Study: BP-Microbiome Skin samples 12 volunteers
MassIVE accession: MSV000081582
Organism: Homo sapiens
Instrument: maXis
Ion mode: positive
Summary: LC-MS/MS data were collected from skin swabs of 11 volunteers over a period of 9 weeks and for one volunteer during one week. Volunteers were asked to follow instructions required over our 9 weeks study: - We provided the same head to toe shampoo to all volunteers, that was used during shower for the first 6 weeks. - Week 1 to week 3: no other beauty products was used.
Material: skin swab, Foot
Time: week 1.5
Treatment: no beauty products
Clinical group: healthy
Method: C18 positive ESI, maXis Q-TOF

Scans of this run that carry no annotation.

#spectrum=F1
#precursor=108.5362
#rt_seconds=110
|peak_mz|Intensity|
|-----|-----|
|87.004|999|
|102.896|802|
|90.949|557|
|105.014|328|

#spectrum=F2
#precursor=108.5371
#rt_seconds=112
|peak_mz|Intensity|
|-----|-----|
|98.512|999|
|90.947|580|
|87.005|419|
|99.062|88|

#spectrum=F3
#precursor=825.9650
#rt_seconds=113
|peak_mz|Intensity|
|-----|-----|
|825.958|999|
|554.975|522|
|265.900|486|
|507.867|477|
|811.071|450|
|302.934|432|
|770.428|432|
|217.052|414|
|245.892|414|
|619.999|396|
|653.054|387|
|375.925|378|
|581.941|378|
|692.794|378|
|681.953|360|
|288.890|351|
|463.075|342|
|181.086|324|
|472.932|315|
|266.877|297|
|447.197|297|
|669.247|279|
|726.772|279|
|561.980|270|
|267.124|261|
|357.911|252|
|472.897|252|
|822.006|252|
|270.952|243|
|823.032|234|
|704.654|225|
|398.910|189|
|822.507|171|
|694.941|54|

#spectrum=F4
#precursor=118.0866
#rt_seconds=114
|peak_mz|Intensity|
|-----|-----|
|118.089|999|
|100.993|146|

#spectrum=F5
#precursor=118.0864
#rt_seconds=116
|peak_mz|Intensity|
|-----|-----|
|118.086|999|
|99.050|181|

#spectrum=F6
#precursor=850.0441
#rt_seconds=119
|peak_mz|Intensity|
|-----|-----|
|807.999|999|
|850.048|594|
|818.578|429|
|583.988|353|
|299.935|341|
|176.015|329|
|416.929|329|
|695.979|323|
|563.966|282|
|215.967|276|
|349.194|264|
|741.190|253|
|765.013|247|
|526.940|229|
|575.778|223|
|677.863|223|
|720.985|223|
|809.008|223|
|465.010|217|
|593.156|217|
|545.951|212|
|675.974|212|
|245.939|206|
|575.182|206|
|693.998|206|
|787.991|206|
|809.990|194|
|571.041|188|
|436.940|182|
|311.719|159|
|328.964|153|
|193.048|147|
|288.009|141|
|478.982|141|
|523.004|135|
|808.632|129|

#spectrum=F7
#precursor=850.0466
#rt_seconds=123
|peak_mz|Intensity|
|-----|-----|
|808.003|999|
|850.049|799|
|563.968|647|
|454.953|591|
|315.098|496|
|306.007|456|
|223.092|440|
|248.925|424|
|831.902|424|
|409.972|408|
|177.050|392|
|845.916|376|
|809.003|360|
|650.871|344|
|411.957|336|
|635.961|336|
|543.974|328|
|246.915|320|
|538.816|320|
|705.340|320|
|808.090|320|
|847.964|304|
|236.956|296|
|626.197|296|
|669.031|296|
|808.825|296|
|245.936|280|
|362.949|280|
|552.034|280|
|316.925|272|
|675.975|272|
|822.519|272|
|652.820|264|
|807.101|264|
|440.008|256|
|385.786|248|

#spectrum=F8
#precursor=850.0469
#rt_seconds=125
|peak_mz|Intensity|
|-----|-----|
|807.992|999|
|850.045|709|
|809.002|461|
|154.093|357|
|816.044|331|
|175.986|326|
|344.961|295|
|563.966|290|
|228.907|264|
|339.925|264|
|421.218|264|
|309.999|254|
|579.342|254|
|764.260|254|
|568.991|248|
|574.786|248|
|741.878|248|
|781.514|248|
|810.007|248|
|265.946|238|
|620.104|238|
|357.945|228|
|694.999|223|
|618.481|217|
|297.938|207|
|512.047|197|
|657.257|197|
|809.096|191|
|543.955|181|
|655.968|181|
|675.992|176|
|694.281|166|
|769.170|166|
|556.897|155|
|318.942|150|
|337.941|150|

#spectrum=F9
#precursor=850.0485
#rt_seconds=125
|peak_mz|Intensity|
|-----|-----|
|808.007|999|
|808.999|417|
|675.984|346|
|319.946|312|
|547.950|294|
|245.935|279|
|318.860|246|
|246.919|241|
|506.999|218|
|250.908|194|
|254.971|194|
|671.157|194|
|403.098|189|
|756.974|189|
|450.811|185|
|546.085|185|
|715.035|185|
|810.032|185|
|554.891|180|
|781.509|180|
|658.960|175|
|847.935|175|
|283.158|161|
|655.957|161|
|232.928|156|
|300.924|156|
|616.865|156|
|822.821|151|
|700.986|142|
|563.980|137|
|733.072|128|
|787.946|128|
|761.054|118|
|631.956|114|
|720.990|104|
|369.408|95|

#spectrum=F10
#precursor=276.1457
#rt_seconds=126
|peak_mz|Intensity|
|-----|-----|
|162.039|999|
|260.210|480|
|116.031|413|
|260.078|406|
|241.068|386|
|168.078|373|
|202.083|360|
|201.130|306|
|213.116|306|
|242.141|286|
|132.057|273|
|257.252|260|
|125.059|253|
|257.839|253|
|181.059|246|
|203.082|213|
|184.075|206|
|257.025|186|
|229.106|127|
|259.883|113|
|160.972|107|
|257.127|107|

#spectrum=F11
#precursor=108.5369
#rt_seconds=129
|peak_mz|Intensity|
|-----|-----|
|98.512|999|
|96.005|216|
|86.987|212|
|97.519|110|
|88.651|90|
|98.647|86|
|87.167|65|

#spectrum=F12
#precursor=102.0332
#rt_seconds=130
|peak_mz|Intensity|
|-----|-----|
|88.025|999|
|97.029|844|
|83.115|478|

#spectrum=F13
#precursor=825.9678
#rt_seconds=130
|peak_mz|Intensity|
|-----|-----|
|825.963|999|
|166.056|415|
|337.897|410|
|765.646|410|
|469.932|376|
|619.089|376|
|557.024|348|
|712.555|342|
|256.128|314|
|675.970|298|
|471.908|286|
|824.430|286|
|689.846|281|
|333.084|270|
|625.119|270|
|519.048|253|
|579.945|253|
|430.844|247|
|698.604|247|
|581.957|241|
|799.079|236|
|582.941|230|
|380.029|225|
|342.970|219|
|512.952|213|
|308.894|208|
|544.025|202|
|693.920|202|
|733.918|191|
|285.216|180|
|691.513|174|
|554.948|168|
|686.920|157|
|581.924|140|
|357.182|129|
|767.336|123|

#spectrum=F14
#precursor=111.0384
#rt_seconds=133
|peak_mz|Intensity|
|-----|-----|
|96.005|999|
|88.021|615|
|99.017|538|
|91.059|230|

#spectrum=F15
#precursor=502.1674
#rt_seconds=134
|peak_mz|Intensity|
|-----|-----|
|502.171|999|
|481.046|617|
|476.917|529|
|137.059|470|
|303.145|456|
|138.073|426|
|400.245|411|
|382.984|404|
|470.220|397|
|213.104|389|
|472.119|389|
|426.128|375|
|229.082|360|
|454.969|345|
|317.091|338|
|173.039|330|
|265.139|308|
|431.678|294|
|296.118|286|
|379.065|286|
|467.066|279|
|303.100|264|
|319.816|264|
|360.926|250|
|369.122|250|
|482.901|235|
|500.173|235|
|408.054|228|
|278.899|206|
|420.411|162|
|321.061|95|
|369.095|66|

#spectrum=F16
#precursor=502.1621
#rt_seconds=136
|peak_mz|Intensity|
|-----|-----|
|137.059|999|
|168.104|754|
|273.106|660|
|317.081|631|
|136.073|565|
|316.921|565|
|284.923|547|
|339.188|518|
|283.127|500|
|224.096|490|
|293.180|471|
|404.928|471|
|482.233|471|
|477.278|462|
|219.060|452|
|232.076|443|
|269.152|443|
|428.051|434|
|439.095|434|
|216.920|424|
|187.079|415|
|303.069|415|
|502.163|415|
|309.124|405|
|275.068|386|
|179.069|377|
|319.844|377|
|485.206|349|
|440.037|339|
|295.031|330|
|173.047|311|
|303.162|311|
|396.088|311|
|94.040|302|
|404.049|302|
|388.920|292|

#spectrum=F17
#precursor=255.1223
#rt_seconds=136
|peak_mz|Intensity|
|-----|-----|
|123.075|999|
|195.105|833|
|181.086|694|
|223.068|680|
|213.929|652|
|239.155|555|

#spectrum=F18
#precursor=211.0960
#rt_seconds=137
|peak_mz|Intensity|
|-----|-----|
|195.128|999|
|195.099|623|
|149.083|605|
|105.034|586|
|150.063|559|
|211.092|504|
|107.067|495|
|149.059|449|
|175.098|302|
|122.119|247|
|164.966|211|

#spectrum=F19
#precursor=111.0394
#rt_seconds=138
|peak_mz|Intensity|
|-----|-----|
|87.000|999|
|100.036|487|
|96.007|479|

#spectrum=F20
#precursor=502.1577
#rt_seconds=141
|peak_mz|Intensity|
|-----|-----|
|502.159|999|
|471.113|345|
|96.056|244|
|282.142|223|
|206.054|203|
|83.021|193|
|266.708|193|
|183.001|190|
|298.872|186|
|193.128|183|
|283.124|183|
|373.404|173|
|285.038|166|
|317.084|166|
|341.135|159|
|301.155|156|
|245.113|152|
|372.955|146|
|474.100|146|
|281.138|142|
|497.407|142|
|321.143|139|
|142.089|135|
|493.822|125|
|499.302|125|
|368.069|122|
|389.030|122|
|227.115|118|
|327.110|118|
|493.226|98|
|252.931|68|
|464.136|68|
|497.984|64|
|483.347|51|
|496.986|51|
|400.095|44|

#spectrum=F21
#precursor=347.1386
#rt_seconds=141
|peak_mz|Intensity|
|-----|-----|
|185.081|999|
|153.056|412|
|126.028|367|
|181.123|312|
|211.077|307|
|213.102|289|
|155.109|280|
|207.102|270|
|311.134|261|
|215.103|252|
|328.178|243|
|263.139|238|
|145.052|234|
|291.067|234|
|239.241|229|
|255.098|220|
|107.053|211|
|180.119|211|
|169.097|197|
|328.211|197|
|176.104|192|
|294.127|192|
|205.011|179|
|212.096|174|
|293.112|165|
|253.089|156|
|262.095|147|
|186.087|137|
|189.058|133|
|311.218|101|

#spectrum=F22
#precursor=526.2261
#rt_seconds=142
|peak_mz|Intensity|
|-----|-----|
|211.075|999|
|311.123|884|
|293.118|866|
|347.152|752|
|392.213|654|
|485.570|601|
|229.082|592|
|110.066|557|
|253.090|557|
|267.124|521|
|251.106|513|
|234.146|495|
|184.073|477|
|205.087|469|
|347.183|460|
|448.030|460|
|287.068|451|
|196.106|433|
|312.137|416|
|185.048|398|
|327.142|398|
|317.099|389|
|295.148|380|
|263.081|362|
|197.079|345|
|371.115|336|
|225.948|327|
|294.117|327|
|398.073|327|
|180.036|310|
|283.155|292|
|237.039|256|
|348.147|248|
|195.097|239|
|283.114|239|
|239.085|212|

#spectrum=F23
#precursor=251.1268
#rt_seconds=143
|peak_mz|Intensity|
|-----|-----|
|251.128|999|
|217.112|314|
|116.973|231|
|138.999|185|
|235.117|183|
|177.074|169|
|231.111|169|
|166.099|153|
|80.945|142|
|111.041|140|
|139.051|137|
|229.055|134|
|205.025|132|
|173.074|126|
|135.103|124|
|202.002|124|
|84.868|121|
|233.967|121|
|215.141|118|
|101.057|113|
|233.140|113|
|232.940|110|
|185.172|107|
|215.094|107|
|174.079|97|
|218.116|86|
|235.044|86|
|117.091|38|

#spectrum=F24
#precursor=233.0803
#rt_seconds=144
|peak_mz|Intensity|
|-----|-----|
|217.111|999|
|119.085|500|
|215.120|492|
|222.080|484|
|155.109|469|
|198.124|454|
|101.063|423|
|111.009|392|
|179.106|392|
|170.058|346|
|181.198|346|
|204.070|330|
|121.082|277|
|111.045|269|
|197.113|92|
|163.860|46|

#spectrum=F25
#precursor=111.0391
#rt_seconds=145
|peak_mz|Intensity|
|-----|-----|
|99.014|999|
|108.015|551|
|88.021|496|
|100.034|496|
|97.029|480|
|83.048|433|
|78.000|393|

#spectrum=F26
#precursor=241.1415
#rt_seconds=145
|peak_mz|Intensity|
|-----|-----|
|241.141|999|
|195.128|238|
|205.085|169|
|179.000|142|
|223.086|109|
|223.130|56|
|223.163|53|
|158.955|30|

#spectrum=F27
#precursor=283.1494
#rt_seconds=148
|peak_mz|Intensity|
|-----|-----|
|283.149|999|
|224.957|590|
|197.140|535|
|121.032|511|
|212.067|511|
|210.042|480|
|281.131|464|
|229.199|433|
|243.141|409|
|281.064|409|
|82.033|401|
|223.068|401|
|219.139|386|
|249.072|338|
|249.163|338|
|181.080|307|
|237.137|283|
|265.103|275|
|135.076|79|

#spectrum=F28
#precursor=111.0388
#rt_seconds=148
|peak_mz|Intensity|
|-----|-----|
|99.017|999|
|105.904|132|

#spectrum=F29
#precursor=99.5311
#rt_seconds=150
|peak_mz|Intensity|
|-----|-----|
|96.009|999|
|99.532|810|
|90.528|740|

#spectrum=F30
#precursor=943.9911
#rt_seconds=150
|peak_mz|Intensity|
|-----|-----|
|943.996|999|
|409.184|174|
|221.121|155|
|567.096|144|
|278.119|141|
|752.817|141|
|291.097|133|
|311.077|125|
|921.428|125|
|341.047|122|
|663.187|122|
|210.091|114|
|306.153|114|
|311.144|114|
|673.987|109|
|889.729|109|
|438.229|100|
|925.258|100|
|941.419|100|
|584.901|98|
|848.253|98|
|455.033|87|
|792.590|87|
|405.116|84|
|446.192|76|
|641.110|76|
|927.975|68|
|523.873|62|
|627.153|62|
|651.145|57|
|736.311|57|
|812.929|57|
|898.271|57|
|916.968|52|
|839.263|49|
|899.063|43|

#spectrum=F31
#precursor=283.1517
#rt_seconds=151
|peak_mz|Intensity|
|-----|-----|
|283.150|999|
|177.143|324|
|168.070|301|
|265.136|243|
|174.893|230|
|231.135|230|
|246.101|211|
|139.112|171|
|279.081|171|
|147.114|153|
|268.148|149|
|137.098|95|

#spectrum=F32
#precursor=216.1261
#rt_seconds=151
|peak_mz|Intensity|
|-----|-----|
|179.111|999|
|91.055|895|
|198.987|753|
|137.098|441|
|181.091|298|
|183.098|298|
|191.933|272|
|199.091|169|
|133.062|104|

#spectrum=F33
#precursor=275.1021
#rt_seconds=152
|peak_mz|Intensity|
|-----|-----|
|202.088|999|
|159.091|755|
|259.120|664|
|275.099|627|
|203.094|414|
|273.165|396|
|177.124|366|
|139.112|347|
|217.987|347|
|157.086|341|
|170.053|317|
|191.149|311|
|199.088|311|
|241.136|311|
|125.101|305|
|185.110|305|
|248.069|305|
|258.084|305|
|159.121|299|
|213.064|299|
|153.093|292|
|160.103|280|
|265.094|280|
|257.067|268|
|240.069|262|
|242.150|256|
|198.065|250|
|221.115|250|
|211.138|238|
|223.091|225|
|184.113|219|
|134.877|201|
|188.067|189|
|184.070|152|
|259.149|116|

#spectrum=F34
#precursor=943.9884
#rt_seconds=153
|peak_mz|Intensity|
|-----|-----|
|943.989|999|
|482.224|191|
|185.080|185|
|344.094|185|
|363.025|182|
|810.929|179|
|467.188|175|
|721.300|169|
|615.286|144|
|803.919|140|
|284.115|137|
|778.977|134|
|783.016|131|
|878.852|131|
|267.150|124|
|668.142|124|
|942.438|121|
|399.141|118|
|693.082|118|
|481.020|112|
|776.194|105|
|840.905|102|
|897.181|99|
|133.027|96|
|822.907|96|
|343.099|86|
|853.031|86|
|690.238|83|
|497.279|77|
|921.996|77|
|930.775|73|
|761.164|67|
|692.920|54|
|496.065|51|
|926.855|35|
|880.774|19|

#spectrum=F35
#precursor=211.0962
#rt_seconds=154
|peak_mz|Intensity|
|-----|-----|
|149.060|999|
|181.088|551|
|87.041|534|
|188.059|534|
|195.099|491|
|211.097|465|
|157.059|439|
|209.087|431|
|150.058|422|
|84.961|379|
|195.123|362|
|152.091|327|
|195.019|301|
|195.107|276|

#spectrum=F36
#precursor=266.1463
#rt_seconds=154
|peak_mz|Intensity|
|-----|-----|
|221.027|999|
|249.116|913|
|174.903|885|
|215.021|842|
|225.112|828|
|266.147|828|
|190.090|728|
|227.052|600|
|249.025|571|
|209.121|528|
|175.072|485|
|176.017|185|

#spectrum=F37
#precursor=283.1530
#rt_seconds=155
|peak_mz|Intensity|
|-----|-----|
|283.153|999|
|260.097|256|
|247.134|250|
|140.949|221|
|207.105|186|
|113.050|162|
|265.140|159|
|249.151|153|
|251.087|153|
|231.096|144|
|202.233|127|
|221.151|118|
|228.000|118|
|243.032|118|
|184.073|109|
|148.118|103|
|216.923|88|
|249.214|65|
|268.034|50|
|201.132|29|
|140.117|18|

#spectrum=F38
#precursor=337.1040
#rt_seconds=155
|peak_mz|Intensity|
|-----|-----|
|337.108|999|
|117.093|697|
|241.155|586|
|316.080|586|
|279.304|578|
|107.087|550|
|181.086|513|
|176.984|504|
|172.932|486|
|204.041|458|
|310.103|449|
|265.152|440|
|301.161|440|
|277.116|412|
|259.159|403|
|335.220|403|
|175.074|394|
|269.142|367|
|153.048|330|
|319.279|293|
|237.066|275|
|335.155|275|
|222.131|266|
|166.156|192|

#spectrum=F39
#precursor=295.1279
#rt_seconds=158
|peak_mz|Intensity|
|-----|-----|
|295.129|999|
|139.072|500|
|139.054|493|
|167.103|445|
|101.063|397|
|181.046|342|
|209.118|342|
|274.923|342|
|212.006|335|
|194.115|329|
|115.037|315|
|226.947|315|
|99.040|308|
|251.144|308|
|195.075|301|
|236.968|287|
|194.919|267|
|259.124|246|
|277.198|219|

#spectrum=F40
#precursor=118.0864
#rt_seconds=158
|peak_mz|Intensity|
|-----|-----|
|118.086|999|
|117.052|163|
|116.971|160|
